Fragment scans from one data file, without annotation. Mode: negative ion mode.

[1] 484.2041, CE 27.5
BEGIN PEAKS
peak 61.9883 / 100
peak 96.9599 / 4
peak 118.0508 / 5
END PEAKS

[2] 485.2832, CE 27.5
BEGIN PEAKS
peak 59.0138 / 1
peak 62.9641 / 1
peak 469.2531 / 1
peak 485.2833 / 100
END PEAKS

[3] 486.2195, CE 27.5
BEGIN PEAKS
peak 61.9883 / 100
END PEAKS

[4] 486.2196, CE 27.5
BEGIN PEAKS
peak 61.9883 / 100
END PEAKS

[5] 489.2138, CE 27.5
BEGIN PEAKS
peak 59.0138 / 35
peak 105.0710 / 9
peak 149.0608 / 100
END PEAKS

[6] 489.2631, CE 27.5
BEGIN PEAKS
peak 61.9886 / 10
peak 159.1675 / 12
peak 171.1032 / 10
peak 295.2291 / 100
END PEAKS

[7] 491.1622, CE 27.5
BEGIN PEAKS
peak 89.0243 / 17
peak 131.0349 / 7
peak 149.0454 / 100
END PEAKS

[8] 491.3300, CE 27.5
BEGIN PEAKS
peak 455.3538 / 100
END PEAKS

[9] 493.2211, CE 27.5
BEGIN PEAKS
peak 57.0345 / 4
peak 59.0138 / 31
peak 61.9883 / 4
peak 185.0217 / 4
peak 249.1857 / 59
peak 275.1648 / 23
peak 281.2113 / 8
peak 293.1760 / 100
peak 325.2019 / 54
peak 493.2210 / 75
END PEAKS

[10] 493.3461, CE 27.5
BEGIN PEAKS
peak 50.3802 / 79
peak 73.6227 / 85
peak 89.2243 / 100
peak 90.8003 / 83
peak 95.7642 / 88
peak 161.9999 / 91
peak 166.1108 / 79
peak 232.4626 / 88
peak 259.4062 / 96
peak 274.8550 / 92
END PEAKS

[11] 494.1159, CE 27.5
BEGIN PEAKS
peak 61.9883 / 100
END PEAKS

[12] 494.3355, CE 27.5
BEGIN PEAKS
peak 225.1598 / 4
peak 433.3151 / 4
peak 451.3294 / 100
peak 494.3355 / 34
END PEAKS

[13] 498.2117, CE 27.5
BEGIN PEAKS
peak 61.9884 / 8
peak 78.9590 / 100
peak 94.9806 / 6
peak 96.9695 / 24
peak 118.0509 / 7
peak 175.0831 / 4
peak 282.0388 / 53
peak 498.2098 / 59
END PEAKS

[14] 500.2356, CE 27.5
BEGIN PEAKS
peak 61.9883 / 100
END PEAKS

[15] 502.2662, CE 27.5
BEGIN PEAKS
peak 61.9883 / 100
peak 109.0408 / 8
peak 110.0359 / 5
END PEAKS

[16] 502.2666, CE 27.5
BEGIN PEAKS
peak 61.9883 / 100
END PEAKS

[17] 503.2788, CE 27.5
BEGIN PEAKS
peak 61.9099 / 47
peak 100.0691 / 50
peak 108.0769 / 59
peak 177.9959 / 46
peak 279.2324 / 100
peak 328.7467 / 59
END PEAKS

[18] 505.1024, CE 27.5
BEGIN PEAKS
peak 59.0138 / 6
peak 99.9257 / 7
peak 115.9206 / 5
peak 116.9285 / 100
peak 226.9652 / 6
peak 505.1018 / 34
END PEAKS

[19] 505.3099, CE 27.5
BEGIN PEAKS
peak 59.0138 / 47
peak 65.9197 / 19
peak 277.2168 / 100
END PEAKS

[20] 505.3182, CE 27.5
BEGIN PEAKS
peak 59.0138 / 58
peak 461.2760 / 5
peak 505.3177 / 100
END PEAKS

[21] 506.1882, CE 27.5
BEGIN PEAKS
peak 61.9883 / 100
END PEAKS

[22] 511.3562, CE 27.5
BEGIN PEAKS
peak 59.0138 / 62
peak 283.2647 / 100
peak 332.7845 / 64
peak 387.2565 / 73
peak 422.6660 / 70
END PEAKS

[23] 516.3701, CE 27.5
BEGIN PEAKS
peak 53.9166 / 70
peak 80.0465 / 93
peak 107.8818 / 97
peak 138.9897 / 90
peak 163.0600 / 92
peak 397.1403 / 100
peak 474.7440 / 98
END PEAKS

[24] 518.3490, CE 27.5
BEGIN PEAKS
peak 61.9883 / 100
END PEAKS

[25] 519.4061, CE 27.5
BEGIN PEAKS
peak 59.0138 / 100
peak 459.3802 / 4
END PEAKS

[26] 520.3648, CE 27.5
BEGIN PEAKS
peak 61.9883 / 100
END PEAKS

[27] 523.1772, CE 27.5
BEGIN PEAKS
peak 78.9590 / 28
peak 115.9206 / 11
peak 116.9286 / 10
peak 164.9049 / 14
peak 178.8841 / 15
peak 179.8921 / 25
peak 193.9077 / 29
peak 194.9157 / 15
peak 196.8953 / 21
peak 523.1776 / 100
END PEAKS

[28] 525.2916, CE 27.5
BEGIN PEAKS
peak 59.0138 / 24
peak 71.0138 / 28
peak 73.0295 / 12
peak 85.0294 / 15
peak 101.0244 / 32
peak 111.0090 / 7
peak 113.0243 / 13
peak 215.1651 / 17
peak 377.2184 / 34
peak 525.2982 / 100
END PEAKS

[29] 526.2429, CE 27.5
BEGIN PEAKS
peak 78.9590 / 100
peak 96.9696 / 12
peak 282.0385 / 28
peak 526.2426 / 50
END PEAKS

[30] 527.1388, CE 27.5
BEGIN PEAKS
peak 78.9590 / 14
peak 110.9852 / 56
peak 152.9956 / 5
peak 185.0220 / 100
END PEAKS

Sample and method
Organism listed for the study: Astragalus membranaceus
MS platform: Q Exactive
Dataset: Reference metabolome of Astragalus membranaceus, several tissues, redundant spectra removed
